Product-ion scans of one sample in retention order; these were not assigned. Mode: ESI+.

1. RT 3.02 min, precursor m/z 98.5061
```text
(87.0040, 100)
(96.0092, 30)
(90.9465, 15)
(88.0052, 11)
(89.0038, 5)
(82.9944, 5)
```

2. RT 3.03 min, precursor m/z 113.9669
```text
(113.9634, 100)
(90.9474, 40)
(100.9432, 19)
(108.9570, 5)
(101.9427, 1)
(91.0011, 1)
```

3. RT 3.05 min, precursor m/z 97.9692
```text
(87.0039, 100)
(96.0078, 32)
(86.0070, 19)
(77.9987, 16)
(97.9678, 9)
(82.9955, 7)
(77.0000, 6)
(89.0004, 6)
(88.0055, 6)
(84.9477, 5)
```

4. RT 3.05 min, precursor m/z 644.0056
```text
(644.0145, 100)
(641.3030, 13)
(641.0064, 9)
(297.2569, 9)
(602.0146, 8)
(189.0164, 8)
(497.1820, 8)
(285.8069, 7)
(494.4630, 7)
(519.1791, 7)
(257.8366, 7)
(622.0259, 7)
(642.3070, 7)
(601.0211, 6)
(602.6514, 6)
(286.9175, 6)
(365.8276, 6)
(547.8351, 6)
(380.2494, 6)
(559.8712, 5)
(579.6727, 5)
(391.9663, 5)
```

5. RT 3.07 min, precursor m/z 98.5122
```text
(87.0043, 100)
(96.0075, 20)
(90.9484, 17)
(77.9997, 14)
(95.0116, 14)
(83.9974, 9)
(78.1100, 8)
(88.9360, 8)
(91.9980, 7)
```

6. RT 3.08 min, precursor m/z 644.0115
```text
(644.0096, 100)
(559.7274, 15)
(409.7605, 13)
(394.0021, 11)
(621.7751, 11)
(418.7762, 10)
(558.0206, 10)
(498.2633, 10)
(614.8578, 10)
(571.6024, 9)
(580.5642, 9)
(266.8748, 8)
(640.9918, 8)
(583.2928, 8)
(435.7423, 8)
(226.1231, 8)
(544.3399, 8)
(556.4417, 8)
(396.7430, 7)
(531.4944, 7)
(587.0328, 7)
(577.6874, 7)
```

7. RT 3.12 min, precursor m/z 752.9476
```text
(729.9446, 100)
(540.0151, 27)
(731.9299, 27)
(730.9356, 25)
(602.0350, 23)
(227.9230, 20)
(732.9680, 18)
(580.9131, 16)
(393.9673, 15)
(546.9144, 15)
(372.9706, 14)
(711.9122, 14)
(373.9586, 14)
(709.9346, 14)
(543.5711, 13)
(691.9279, 13)
(178.9983, 12)
(455.9903, 12)
(542.0164, 12)
(658.6984, 12)
(451.3354, 11)
(647.3004, 11)
```

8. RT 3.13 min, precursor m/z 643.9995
```text
(602.0187, 100)
(640.9957, 82)
(93.0630, 58)
(552.7320, 58)
(571.3793, 56)
(627.9008, 53)
(469.0716, 48)
(240.8919, 47)
(475.9910, 45)
(566.1482, 45)
(200.8725, 44)
(580.7409, 44)
(455.7797, 42)
(509.7016, 42)
(475.4592, 40)
(488.7002, 40)
(582.8926, 40)
(518.6161, 39)
(527.3530, 39)
(561.6136, 39)
(580.7969, 39)
(588.8825, 37)
```

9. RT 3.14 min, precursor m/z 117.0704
```text
(75.0233, 100)
(117.0694, 76)
(90.9458, 70)
(113.9578, 70)
(92.9480, 62)
(74.9393, 59)
(113.9712, 57)
(114.9682, 57)
```

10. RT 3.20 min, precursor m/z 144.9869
```text
(121.9650, 100)
(131.9612, 56)
(104.0074, 10)
(122.0202, 7)
(119.9753, 5)
(134.0299, 4)
(124.9685, 3)
(116.9681, 3)
(132.9584, 3)
(117.9583, 3)
```

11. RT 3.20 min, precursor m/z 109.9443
```text
(87.0045, 100)
(77.9990, 29)
(96.0091, 17)
(99.9470, 13)
(99.0124, 13)
(82.9964, 10)
(78.9976, 4)
(86.0059, 4)
(90.9457, 4)
(97.0138, 3)
(88.0043, 3)
(97.0017, 2)
```

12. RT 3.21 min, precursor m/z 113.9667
```text
(113.9638, 100)
(90.9478, 39)
(100.9430, 24)
(108.9570, 4)
```

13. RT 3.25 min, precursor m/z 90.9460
```text
(87.0050, 100)
(88.0052, 57)
(78.9995, 33)
(77.9979, 11)
```

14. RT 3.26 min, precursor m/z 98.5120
```text
(87.0043, 100)
(77.9983, 46)
(97.0109, 25)
(86.0083, 14)
(96.0101, 10)
(90.9447, 6)
```

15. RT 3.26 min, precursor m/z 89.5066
```text
(87.0038, 100)
(77.9988, 42)
(82.9987, 7)
(86.0067, 2)
```

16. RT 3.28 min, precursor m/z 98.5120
```text
(87.0035, 100)
(77.9994, 43)
(96.0091, 35)
(95.9875, 10)
(88.0032, 9)
(79.9967, 7)
(78.9972, 7)
(78.0316, 6)
(77.9717, 5)
(90.9489, 5)
(96.9981, 5)
(89.9337, 4)
```

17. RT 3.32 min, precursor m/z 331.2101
```text
(331.2091, 100)
(200.8661, 13)
(227.1995, 13)
(282.8828, 13)
(246.8563, 10)
(236.8793, 9)
(190.8697, 8)
(269.8013, 8)
(329.1877, 7)
(218.8739, 6)
(226.9019, 6)
(116.9572, 6)
(265.8746, 6)
(285.0067, 6)
(229.8856, 6)
(289.8859, 6)
(202.8823, 5)
(231.9004, 5)
(317.0161, 5)
(199.8760, 5)
(300.0534, 5)
(309.8281, 5)
```

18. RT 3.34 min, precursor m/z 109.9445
```text
(87.0040, 100)
(77.9986, 36)
(96.0091, 35)
(82.9969, 19)
(99.9479, 12)
(99.0120, 7)
(86.0077, 6)
(100.9412, 3)
(90.0079, 3)
(105.0137, 3)
(81.9420, 2)
(97.0091, 2)
(109.9468, 2)
(100.0137, 2)
(98.0101, 2)
```

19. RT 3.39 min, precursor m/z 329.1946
```text
(282.8837, 100)
(246.8607, 74)
(329.1937, 74)
(264.8703, 54)
(265.8765, 31)
(200.8688, 23)
(202.8742, 22)
(283.8837, 21)
(244.8775, 20)
(236.8786, 19)
(220.9041, 17)
(223.0828, 17)
(190.8704, 15)
(199.8799, 15)
(218.8705, 13)
(309.8952, 13)
(208.8898, 13)
(257.0852, 12)
(143.8572, 11)
(198.8816, 11)
(281.8305, 11)
(194.8818, 11)
```

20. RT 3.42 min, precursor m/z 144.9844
```text
(121.9661, 100)
(131.9612, 49)
(144.9815, 27)
(131.9377, 6)
(84.9593, 5)
(122.9682, 5)
(137.1152, 5)
(135.0466, 5)
(133.9996, 4)
(133.9609, 4)
(116.9714, 4)
(122.0161, 3)
```

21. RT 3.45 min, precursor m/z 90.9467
```text
(88.0043, 100)
(87.0035, 82)
(79.0017, 20)
(79.0197, 15)
(77.9989, 13)
(88.9994, 10)
(90.9472, 6)
```

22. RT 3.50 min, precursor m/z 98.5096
```text
(87.0037, 100)
(96.0098, 23)
(77.9976, 13)
(88.0054, 11)
(97.0085, 10)
(82.9964, 9)
(77.9292, 6)
(94.0083, 6)
(90.9453, 5)
(95.0109, 5)
(90.0098, 4)
(79.9964, 4)
(89.9425, 4)
```

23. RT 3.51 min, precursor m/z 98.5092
```text
(87.0044, 100)
(96.0110, 44)
(77.9995, 23)
(89.9428, 7)
(74.9524, 6)
(79.9973, 6)
(80.9756, 5)
(88.0052, 5)
```

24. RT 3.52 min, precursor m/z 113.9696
```text
(90.9475, 100)
(100.9433, 55)
(108.9593, 11)
(91.9528, 2)
```

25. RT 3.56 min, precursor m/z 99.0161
```text
(87.0049, 100)
(96.0094, 39)
(77.9990, 35)
(90.9471, 18)
(82.9976, 17)
(97.0015, 7)
(90.0014, 6)
(88.0284, 6)
(89.0034, 5)
(99.0127, 5)
(91.0254, 4)
(96.0993, 4)
```

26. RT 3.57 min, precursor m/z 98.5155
```text
(87.0042, 100)
(96.0094, 70)
(77.9988, 44)
(88.0044, 21)
(95.0097, 11)
(90.9888, 7)
(82.9945, 6)
(75.9436, 5)
```

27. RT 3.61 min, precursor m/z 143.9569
```text
(121.9666, 100)
(131.9617, 40)
(116.9732, 7)
(98.9731, 7)
(131.9409, 6)
(84.9564, 5)
(99.9678, 4)
(114.9683, 4)
(126.9648, 4)
(104.0112, 4)
(117.9808, 3)
(129.9422, 3)
(128.9386, 3)
(136.9566, 3)
(100.9862, 3)
(136.0038, 3)
(97.9701, 3)
(126.0923, 2)
```

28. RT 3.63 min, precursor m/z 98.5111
```text
(87.0042, 100)
(96.0098, 40)
(82.9954, 23)
(88.0045, 18)
(86.0080, 17)
(77.9978, 12)
(74.9503, 12)
```

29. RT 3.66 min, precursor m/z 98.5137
```text
(87.0042, 100)
(96.0084, 35)
(77.9982, 22)
(96.9999, 8)
(88.0047, 8)
(82.9970, 5)
(90.9482, 5)
(86.0048, 2)
(84.9493, 2)
(93.9504, 2)
```

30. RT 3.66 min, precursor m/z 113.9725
```text
(90.9472, 100)
(100.9440, 67)
(108.9586, 8)
(81.9961, 3)
(100.0045, 3)
(102.0074, 3)
(83.0585, 2)
```

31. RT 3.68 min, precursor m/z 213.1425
```text
(131.9301, 100)
(213.1412, 91)
(149.9413, 34)
(84.9611, 20)
(125.9858, 19)
(172.9610, 15)
(195.1334, 15)
(195.0855, 11)
(196.1255, 10)
(172.9884, 9)
(90.9019, 8)
(170.9657, 8)
(152.9317, 7)
(130.0465, 7)
(175.9303, 7)
(145.9951, 6)
(116.9804, 6)
(180.8927, 6)
(130.9680, 6)
(132.9318, 6)
(155.8922, 6)
(155.9717, 6)
```

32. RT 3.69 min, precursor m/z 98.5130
```text
(87.0045, 100)
(96.0099, 34)
(77.9993, 33)
(82.9975, 22)
(86.0066, 6)
(88.0029, 6)
(83.9982, 5)
(84.9465, 5)
```

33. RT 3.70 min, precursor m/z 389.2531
```text
(389.2524, 100)
(115.9600, 13)
(376.9957, 7)
(229.9232, 7)
(367.0028, 6)
(360.2455, 6)
(357.0094, 6)
(152.9796, 6)
(228.9077, 6)
(237.0034, 6)
(351.9206, 6)
(351.7970, 5)
(376.9590, 5)
(129.0743, 5)
(156.9586, 5)
(275.1319, 5)
(325.3053, 5)
(340.3197, 5)
(342.8221, 5)
(378.0031, 5)
(319.9851, 5)
(365.1455, 5)
```

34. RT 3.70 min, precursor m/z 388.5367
```text
(115.9632, 100)
(310.9050, 50)
(347.8989, 48)
(176.0014, 46)
(246.8542, 45)
(263.9875, 44)
(354.7032, 44)
(149.9383, 41)
(134.9705, 40)
(203.9931, 40)
(316.9820, 39)
(347.1044, 38)
(348.9670, 37)
(348.8372, 35)
(363.9689, 35)
(131.9719, 34)
(138.9765, 34)
(113.9659, 32)
(194.9375, 32)
(386.9890, 32)
(133.0883, 30)
(208.2203, 30)
```

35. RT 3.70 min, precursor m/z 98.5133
```text
(87.0036, 100)
(77.9983, 35)
(96.0101, 15)
(82.9960, 10)
```

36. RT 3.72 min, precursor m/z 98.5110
```text
(87.0035, 100)
(77.9993, 38)
(96.0089, 25)
(88.0060, 11)
(95.0124, 6)
(86.9768, 5)
(79.9977, 5)
(88.9509, 5)
(86.0056, 4)
(82.9961, 3)
```

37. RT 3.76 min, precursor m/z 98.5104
```text
(87.0044, 100)
(96.0081, 25)
(77.9986, 18)
(90.9484, 17)
(82.9951, 12)
(88.9509, 9)
(95.0672, 8)
(88.0044, 7)
(88.9363, 7)
(96.9980, 5)
(87.0369, 4)
```

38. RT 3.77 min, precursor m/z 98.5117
```text
(87.0046, 100)
(96.0097, 47)
(77.9998, 27)
(97.0095, 11)
(90.9477, 10)
(86.0058, 6)
(88.0047, 6)
(96.9916, 5)
(84.8746, 4)
(89.0104, 4)
(95.0098, 4)
(79.9972, 4)
(82.9945, 3)
(74.9505, 3)
(78.9990, 3)
(93.0040, 3)
(89.9412, 2)
(92.9475, 2)
```

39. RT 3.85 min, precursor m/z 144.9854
```text
(121.9656, 100)
(131.9611, 59)
(144.9823, 58)
(104.0094, 4)
(117.9736, 3)
(135.9474, 3)
(125.9380, 2)
```

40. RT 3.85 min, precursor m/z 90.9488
```text
(87.0035, 100)
(88.0051, 31)
(89.0013, 13)
(78.9986, 12)
(87.0449, 9)
(82.9960, 8)
```

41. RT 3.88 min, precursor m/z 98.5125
```text
(87.0040, 100)
(77.9992, 43)
(96.0094, 33)
(77.0022, 9)
(82.9946, 6)
(86.0094, 4)
(96.9997, 3)
(88.0021, 3)
(90.9501, 3)
(95.9799, 3)
(78.9974, 2)
(82.9650, 2)
(86.9118, 2)
(87.0520, 2)
```

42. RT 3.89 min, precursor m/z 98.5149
```text
(87.0046, 100)
(77.9991, 22)
(96.0085, 14)
(82.9974, 8)
(97.0092, 5)
(90.0074, 4)
(88.0055, 3)
(89.9631, 2)
```

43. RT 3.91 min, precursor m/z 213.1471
```text
(213.1442, 100)
(131.9301, 63)
(149.9417, 19)
(172.9554, 17)
(202.0159, 9)
(170.9164, 8)
(125.9872, 7)
(174.9431, 6)
(88.9076, 6)
(165.9585, 6)
(171.9909, 6)
(84.9603, 6)
(117.0629, 6)
(139.1124, 5)
(195.1084, 5)
(205.0184, 5)
(132.9310, 5)
(185.9901, 5)
(99.9879, 4)
(181.0526, 4)
(149.0554, 4)
(159.9709, 4)
```

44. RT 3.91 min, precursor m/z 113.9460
```text
(90.9475, 100)
(100.9435, 71)
(108.9585, 13)
(91.9484, 3)
(99.0057, 2)
(84.9570, 2)
```

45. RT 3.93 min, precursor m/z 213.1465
```text
(213.1454, 100)
(131.9298, 41)
(149.9407, 37)
(190.0729, 12)
(172.9613, 11)
(195.1284, 11)
(211.1385, 8)
(137.0215, 8)
(111.1210, 7)
(170.9902, 7)
(170.9375, 7)
(125.9804, 7)
(97.9682, 6)
(187.0383, 6)
(173.9600, 6)
(170.9096, 5)
```

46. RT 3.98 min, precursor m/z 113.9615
```text
(113.9634, 100)
(90.9476, 32)
(100.9429, 21)
(108.9586, 3)
(89.9997, 1)
(103.0112, 1)
```

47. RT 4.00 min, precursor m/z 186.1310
```text
(163.1144, 100)
(127.0950, 24)
(145.1058, 23)
(75.0270, 16)
(163.9622, 12)
(161.9711, 12)
(117.9797, 12)
(163.9414, 11)
(89.0390, 10)
(164.1213, 10)
(181.1252, 10)
(76.0235, 9)
(99.0643, 9)
(143.9633, 8)
(79.0191, 8)
(113.9642, 7)
(114.9590, 7)
(81.0213, 6)
(177.9816, 6)
(163.0033, 6)
(117.9593, 5)
(107.0542, 5)
```

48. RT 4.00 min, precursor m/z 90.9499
```text
(87.0049, 100)
(88.0049, 54)
(83.9990, 29)
(90.9479, 24)
(78.9979, 24)
(88.0842, 15)
(89.0015, 12)
(82.9962, 12)
(87.1168, 9)
(74.9370, 7)
```

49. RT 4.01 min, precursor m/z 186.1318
```text
(163.1150, 100)
(127.0940, 41)
(145.1038, 40)
(186.1286, 21)
(117.9833, 12)
(161.9676, 12)
(181.1233, 11)
(163.9653, 11)
(127.9757, 10)
(145.9300, 10)
(99.0636, 9)
(119.9725, 9)
(143.9298, 7)
(154.9253, 7)
(128.9511, 6)
(143.9602, 6)
(165.1122, 6)
(157.9818, 6)
(79.0215, 5)
(90.9475, 5)
(143.9974, 5)
(148.9182, 5)
```

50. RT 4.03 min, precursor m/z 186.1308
```text
(163.1155, 100)
(186.1270, 54)
(145.1052, 35)
(127.0949, 22)
(161.9688, 21)
(145.9303, 15)
(164.1191, 15)
(128.9517, 15)
(116.9695, 14)
(117.9754, 14)
(181.1232, 11)
(93.0351, 9)
(181.9496, 8)
(119.9747, 8)
(128.9811, 8)
(114.9695, 8)
(142.9667, 8)
(84.9581, 7)
(168.9720, 7)
(143.9339, 6)
(145.9503, 6)
(101.0429, 6)
```

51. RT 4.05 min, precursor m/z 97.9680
```text
(87.0040, 100)
(77.9987, 70)
(97.9679, 30)
(96.0097, 24)
(86.0058, 21)
(87.0266, 14)
(95.0119, 9)
(77.0035, 9)
(88.0059, 8)
(74.9523, 7)
(87.0840, 7)
(90.9461, 6)
(84.9490, 4)
(96.1037, 4)
```

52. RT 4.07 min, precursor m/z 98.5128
```text
(87.0046, 100)
(77.9991, 27)
(96.0103, 18)
(82.9971, 9)
(77.0030, 7)
(97.0102, 6)
(88.9976, 4)
(90.9493, 3)
```

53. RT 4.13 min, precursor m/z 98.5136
```text
(87.0041, 100)
(96.0095, 38)
(77.9996, 20)
(82.9954, 7)
(97.0091, 6)
(90.9498, 4)
(88.0059, 2)
```

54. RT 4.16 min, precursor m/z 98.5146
```text
(87.0036, 100)
(77.9993, 38)
(96.0108, 16)
(90.9471, 7)
(97.0069, 3)
(82.9952, 3)
(79.0027, 2)
```

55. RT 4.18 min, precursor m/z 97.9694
```text
(87.0046, 100)
(96.0097, 39)
(97.9676, 31)
(77.9993, 29)
(86.0062, 15)
(90.9460, 13)
(89.0029, 11)
(78.9994, 8)
(74.9517, 7)
(95.0118, 7)
```

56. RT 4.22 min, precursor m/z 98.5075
```text
(87.0041, 100)
(77.9985, 54)
(96.0091, 51)
(97.0020, 5)
(89.9895, 4)
(87.0427, 3)
(90.0065, 3)
(90.9882, 3)
(86.0099, 3)
(89.0003, 2)
```

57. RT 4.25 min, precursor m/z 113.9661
```text
(113.9633, 100)
(90.9473, 53)
(100.9432, 26)
(108.9564, 4)
```

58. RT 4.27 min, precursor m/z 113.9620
```text
(113.9636, 100)
(90.9474, 36)
(100.9436, 20)
(108.9571, 6)
(86.9921, 1)
(81.9964, 1)
```

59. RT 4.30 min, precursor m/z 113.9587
```text
(90.9473, 100)
(100.9428, 64)
(108.9567, 10)
(89.9974, 5)
(90.9268, 3)
(101.9391, 2)
```

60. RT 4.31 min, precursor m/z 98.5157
```text
(87.0038, 100)
(77.9993, 31)
(96.0093, 18)
(82.9976, 12)
(89.0026, 4)
(97.0001, 3)
(79.0209, 3)
(88.0091, 2)
(78.9980, 2)
```

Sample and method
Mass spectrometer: maXis
Study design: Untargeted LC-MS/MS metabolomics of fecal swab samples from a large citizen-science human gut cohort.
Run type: blank
Project: AmericanGut3K dataset
